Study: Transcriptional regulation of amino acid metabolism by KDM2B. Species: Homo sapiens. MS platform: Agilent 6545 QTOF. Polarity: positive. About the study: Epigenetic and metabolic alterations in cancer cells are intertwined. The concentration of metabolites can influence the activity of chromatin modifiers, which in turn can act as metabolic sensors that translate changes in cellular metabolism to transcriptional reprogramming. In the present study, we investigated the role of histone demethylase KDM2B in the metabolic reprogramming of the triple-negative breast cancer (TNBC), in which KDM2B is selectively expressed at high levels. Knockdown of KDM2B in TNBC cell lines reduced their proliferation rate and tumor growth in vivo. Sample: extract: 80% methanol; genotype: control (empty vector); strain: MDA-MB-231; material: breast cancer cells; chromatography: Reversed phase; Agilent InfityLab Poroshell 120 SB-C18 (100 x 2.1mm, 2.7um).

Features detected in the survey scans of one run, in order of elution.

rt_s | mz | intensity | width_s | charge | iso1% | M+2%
632 | 177.1380 | 1.7e5 | 10 | - | - | -
633 | 217.1362 | 3.1e5 | 4 | - | - | -
633 | 712.0610 | 2.4e5 | 5 | 3 | 92 | -
635 | 445.2870 | 2.4e5 | 4 | 2 | 56 | -
636 | 260.1849 | 3.5e5 | 6 | 1 | 13 | -
636 | 304.2110 | 2.9e5 | 15 | - | - | -
636 | 163.1326 | 2.2e5 | 54 | - | - | -
636 | 111.0804 | 2.1e5 | 80 | - | - | -
636 | 663.3627 | 1.7e5 | 4 | 3 | 127 | -
637 | 330.2267 | 2.1e5 | 30 | - | - | -
639 | 242.1743 | 8.3e5 | 5 | 1 | 14 | -
639 | 287.2322 | 4.8e5 | 5 | - | - | -
639 | 139.0750 | 1.8e5 | 15 | - | - | -
639 | 448.2887 | 5.3e5 | 4 | 2 | 46 | -
639 | 177.1480 | 2.5e5 | 4 | - | - | -
640 | 197.1280 | 2.5e5 | 6 | - | - | -
640 | 575.8102 | 2.1e5 | 3 | 2 | 68 | -
641 | 290.1410 | 2.6e5 | 3 | - | - | -
641 | 494.2231 | 2.7e5 | 4 | 1 | 24 | -
641 | 689.3495 | 2.5e5 | 4 | - | - | -
643 | 528.1457 | 2.9e5 | 5 | 1 | 27 | -
643 | 103.1312 | 4.9e5 | 8 | - | - | -
643 | 230.1746 | 3.5e5 | 6 | - | - | -
644 | 261.2164 | 1.1e6 | 5 | - | - | -
644 | 198.1484 | 1.0e6 | 5 | - | - | -
645 | 183.1485 | 4.7e5 | 8 | 1 | 11 | -
645 | 467.2999 | 1.7e5 | 5 | 2 | 64 | -
646 | 456.1241 | 1.4e6 | 6 | 1 | 23 | 8
646 | 322.1850 | 5.2e5 | 6 | 1 | 17 | -
646 | 277.1276 | 2.5e5 | 5 | - | - | -
647 | 737.8778 | 3.7e5 | 5 | 2 | 89 | -
647 | 334.1848 | 2.4e5 | 18 | 1 | 18 | -
648 | 350.2159 | 4.5e5 | 6 | 1 | 19 | -
648 | 396.8003 | 2.1e5 | 4 | 2 | 49 | -
648 | 666.8799 | 5.4e5 | 4 | 2 | 95 | -
648 | 255.1694 | 3.5e5 | 5 | 1 | 17 | -
650 | 472.2305 | 5.0e5 | 5 | 2 | 57 | -
652 | 147.1376 | 4.5e5 | 73 | - | - | -
652 | 316.2113 | 2.0e5 | 72 | - | - | -
653 | 690.8836 | 3.6e5 | 5 | 2 | 46 | -
653 | 690.6308 | 2.5e5 | 5 | 1 | 40 | -
653 | 920.5046 | 1.7e5 | 4 | 3 | 191 | -
653 | 691.1334 | 3.6e5 | 5 | - | - | -
653 | 185.1530 | 3.2e5 | 6 | - | - | -
654 | 200.1637 | 4.0e5 | 6 | - | - | -
655 | 372.2401 | 2.1e5 | 6 | 1 | 19 | -
655 | 501.1827 | 2.1e5 | 4 | - | - | -
655 | 489.3130 | 1.9e5 | 4 | 2 | 38 | -
655 | 478.1061 | 8.2e5 | 5 | 1 | 20 | 8
655 | 472.1199 | 6.6e5 | 5 | 1 | 24 | 8
655 | 297.0894 | 5.3e5 | 5 | 1 | 13 | -
655 | 510.0446 | 4.7e5 | 5 | 1 | 28 | 19
655 | 177.1380 | 1.9e5 | 59 | - | - | -
656 | 335.1051 | 1.4e6 | 5 | 1 | 19 | -
656 | 160.0421 | 1.2e6 | 4 | - | - | -
656 | 380.1635 | 9.0e5 | 5 | 1 | 21 | -
656 | 352.1320 | 3.4e5 | 5 | - | - | -
656 | 819.4822 | 2.4e5 | 5 | 2 | 87 | -
656 | 404.2639 | 2.2e5 | 16 | 1 | 19 | -
657 | 864.4863 | 2.2e5 | 4 | 2 | 79 | -
657 | 528.1794 | 2.0e5 | 4 | 1 | 48 | -
657 | 211.1324 | 2.0e5 | 75 | - | - | -
657 | 219.0466 | 1.4e6 | 7 | 1 | 14 | 6
657 | 264.1046 | 1.2e6 | 6 | 1 | 15 | 5
657 | 425.1368 | 2.3e5 | 5 | - | - | -
659 | 679.4362 | 1.4e6 | 4 | 1 | 37 | 7
659 | 340.2218 | 4.6e5 | 4 | 2 | 37 | -
660 | 823.4348 | 2.2e5 | 6 | 1 | 55 | -
660 | 322.1850 | 1.7e5 | 6 | - | - | -
662 | 103.1311 | 4.6e5 | 4 | - | - | -
662 | 220.1538 | 3.1e5 | 6 | - | - | -
662 | 233.1163 | 3.9e5 | 6 | - | - | -
663 | 663.8590 | 1.1e6 | 5 | 2 | 44 | -
663 | 117.0910 | 1.0e6 | 59 | - | - | -
663 | 884.4736 | 9.4e5 | 4 | 3 | 148 | -
663 | 663.6094 | 8.5e5 | 5 | 2 | 109 | -
663 | 185.1530 | 3.8e5 | 11 | - | - | -
663 | 167.1426 | 2.2e5 | 4 | - | - | -
664 | 227.1273 | 4.7e5 | 6 | - | - | -
665 | 202.1798 | 6.4e5 | 5 | - | - | -
665 | 131.0101 | 1.8e5 | 14 | - | - | -
665 | 425.1368 | 2.3e5 | 4 | 1 | 19 | -
666 | 229.1430 | 3.1e5 | 7 | - | - | -
666 | 243.1585 | 3.1e5 | 6 | - | - | -
666 | 246.1693 | 2.3e5 | 9 | - | - | -
667 | 274.2007 | 5.6e5 | 6 | 1 | 17 | -
669 | 292.1742 | 1.9e5 | 7 | 1 | 17 | -
669 | 508.2645 | 1.8e5 | 13 | 1 | 32 | -
669 | 255.1694 | 1.3e6 | 5 | 1 | 14 | -
669 | 136.0213 | 2.4e5 | 11 | - | - | -
670 | 204.1223 | 7.7e5 | 4 | - | - | -
670 | 113.0598 | 6.2e5 | 5 | - | - | -
671 | 196.1327 | 6.0e5 | 6 | - | - | -
671 | 399.2095 | 1.7e5 | 4 | - | - | -
672 | 416.2657 | 2.4e5 | 7 | 1 | 26 | -
672 | 224.1638 | 1.8e5 | 5 | - | - | -
672 | 220.1539 | 1.0e6 | 5 | 1 | 9 | -
672 | 203.1273 | 3.6e5 | 6 | - | - | -
672 | 217.1427 | 3.3e5 | 4 | - | - | -
673 | 260.1850 | 8.2e5 | 5 | - | - | -
673 | 231.1582 | 7.2e5 | 6 | - | - | -
673 | 139.1113 | 2.5e5 | 78 | - | - | -
673 | 185.1166 | 1.7e5 | 3 | - | - | -
674 | 463.2065 | 3.2e5 | 14 | - | - | -
674 | 235.1686 | 2.4e5 | 129 | - | - | -
674 | 137.0956 | 2.8e5 | 13 | - | - | -
675 | 295.0961 | 2.6e5 | 5 | - | - | -
676 | 299.2317 | 4.4e5 | 19 | - | - | -
677 | 699.8834 | 6.7e5 | 4 | 2 | 71 | -
677 | 167.0223 | 2.7e5 | 169 | - | - | -
677 | 337.2225 | 1.9e5 | 4 | - | - | -
678 | 105.0699 | 5.1e5 | 83 | 1 | 10 | -
678 | 365.2540 | 2.4e5 | 4 | - | - | -
678 | 91.0392 | 2.4e5 | 27 | - | - | -
678 | 136.0613 | 2.4e5 | 14 | - | - | -
679 | 183.1484 | 6.8e5 | 6 | 1 | 13 | -
679 | 276.1796 | 5.3e5 | 5 | 1 | 10 | -
680 | 304.2110 | 2.4e5 | 9 | 1 | 16 | -
680 | 255.1580 | 2.1e5 | 6 | - | - | -
680 | 153.0907 | 1.8e5 | 13 | - | - | -
680 | 131.1539 | 1.7e5 | 78 | - | - | -
682 | 235.1431 | 4.9e5 | 4 | - | - | -
682 | 390.2476 | 2.1e5 | 12 | - | - | -
683 | 1020.0414 | 4.6e5 | 6 | 1 | 14 | -
683 | 169.1220 | 4.5e5 | 32 | - | - | -
683 | 1019.7899 | 3.3e5 | 7 | 2 | 112 | -
683 | 1019.5403 | 1.8e5 | 7 | - | - | -
683 | 243.2061 | 8.8e5 | 5 | 1 | 17 | -
683 | 816.2331 | 3.0e5 | 7 | - | - | -
683 | 288.2634 | 2.3e5 | 3 | - | - | -
684 | 816.4367 | 3.1e5 | 7 | - | - | -
684 | 1020.5434 | 2.2e5 | 7 | - | - | -
685 | 105.0911 | 1.4e6 | 5 | 1 | 5 | -
685 | 206.2110 | 6.2e5 | 5 | - | - | -
685 | 183.1347 | 5.3e5 | 4 | - | - | -
685 | 119.1065 | 4.0e5 | 3 | - | - | -
685 | 163.1114 | 4.4e5 | 6 | - | - | -
686 | 268.2011 | 2.5e5 | 4 | - | - | -
686 | 816.0334 | 2.3e5 | 7 | - | - | -
686 | 460.2919 | 2.3e5 | 6 | 1 | 24 | -
686 | 816.6362 | 2.1e5 | 6 | - | - | -
686 | 231.1157 | 2.0e5 | 5 | - | - | -
687 | 214.0889 | 1.5e6 | 6 | 1 | 10 | -
687 | 351.2124 | 2.5e5 | 4 | 2 | 47 | -
687 | 362.7503 | 1.9e5 | 5 | 2 | 36 | -
687 | 959.8732 | 1.8e5 | 5 | - | - | -
688 | 959.6756 | 1.8e5 | 5 | - | - | -
688 | 960.0751 | 1.8e5 | 3 | - | - | -
688 | 728.4121 | 2.0e5 | 3 | - | - | -
689 | 910.2665 | 3.7e5 | 4 | 1 | 11 | -
689 | 910.5138 | 2.9e5 | 4 | - | - | -
689 | 728.6143 | 2.4e5 | 3 | - | - | -
689 | 910.7679 | 1.8e5 | 3 | - | - | -
690 | 383.1797 | 3.0e5 | 6 | 1 | 24 | -
690 | 428.2385 | 2.6e5 | 6 | - | - | -
690 | 400.2070 | 2.4e5 | 6 | - | - | -
690 | 288.1950 | 2.1e5 | 15 | - | - | -
691 | 155.1063 | 1.0e6 | 7 | 1 | 10 | -
692 | 645.3690 | 9.4e5 | 3 | 2 | 70 | -
692 | 569.9805 | 7.3e5 | 4 | 3 | 74 | -
692 | 165.0907 | 3.5e5 | 6 | - | - | -
692 | 705.2218 | 2.0e5 | 5 | - | - | -
692 | 845.7643 | 1.9e5 | 3 | - | - | -
693 | 769.3323 | 2.2e5 | 5 | - | - | -
695 | 183.1485 | 8.5e5 | 6 | 1 | 9 | -
695 | 231.1581 | 4.0e5 | 6 | - | - | -
698 | 845.9617 | 2.9e5 | 8 | - | - | -
698 | 504.3189 | 2.0e5 | 6 | 1 | 29 | -
699 | 769.1500 | 5.5e5 | 5 | - | - | -
699 | 769.4234 | 2.7e5 | 10 | - | - | -
699 | 211.1797 | 2.1e5 | 3 | - | - | -
699 | 355.2009 | 1.8e5 | 5 | 1 | 39 | -
700 | 153.1270 | 1.8e5 | 10 | - | - | -
701 | 105.0700 | 6.0e5 | 24 | 1 | 11 | -
701 | 217.1427 | 3.9e5 | 5 | - | - | -
701 | 203.1272 | 3.2e5 | 5 | - | - | -
701 | 220.1538 | 1.7e5 | 6 | - | - | -
702 | 705.3051 | 2.1e5 | 10 | - | - | -
703 | 788.1958 | 3.7e5 | 5 | - | - | -
703 | 136.0614 | 2.1e5 | 13 | - | - | -
703 | 163.1326 | 2.0e5 | 8 | - | - | -
703 | 788.6996 | 1.7e5 | 4 | - | - | -
704 | 197.1641 | 6.4e5 | 6 | 1 | 11 | -
704 | 211.0960 | 3.4e5 | 5 | - | - | -
704 | 177.0904 | 3.3e5 | 3 | - | - | -
704 | 788.4480 | 3.1e5 | 5 | - | - | -
704 | 123.0551 | 2.8e5 | 6 | - | - | -
704 | 705.1374 | 2.8e5 | 14 | - | - | -
704 | 97.1013 | 2.5e5 | 17 | - | - | -
704 | 235.1686 | 2.4e5 | 59 | - | - | -
704 | 111.1168 | 2.1e5 | 3 | - | - | -
704 | 845.8632 | 2.0e5 | 6 | - | - | -
705 | 846.0637 | 2.6e5 | 8 | - | - | -
706 | 599.5480 | 2.5e5 | 6 | 1 | 35 | -
706 | 846.2641 | 1.8e5 | 3 | - | - | -
706 | 144.1379 | 3.2e5 | 6 | - | - | -
707 | 217.0654 | 1.8e5 | 4 | - | - | -
708 | 266.1952 | 3.2e5 | 4 | - | - | -
708 | 91.0393 | 2.5e5 | 11 | - | - | -
708 | 294.2267 | 1.7e5 | 4 | - | - | -
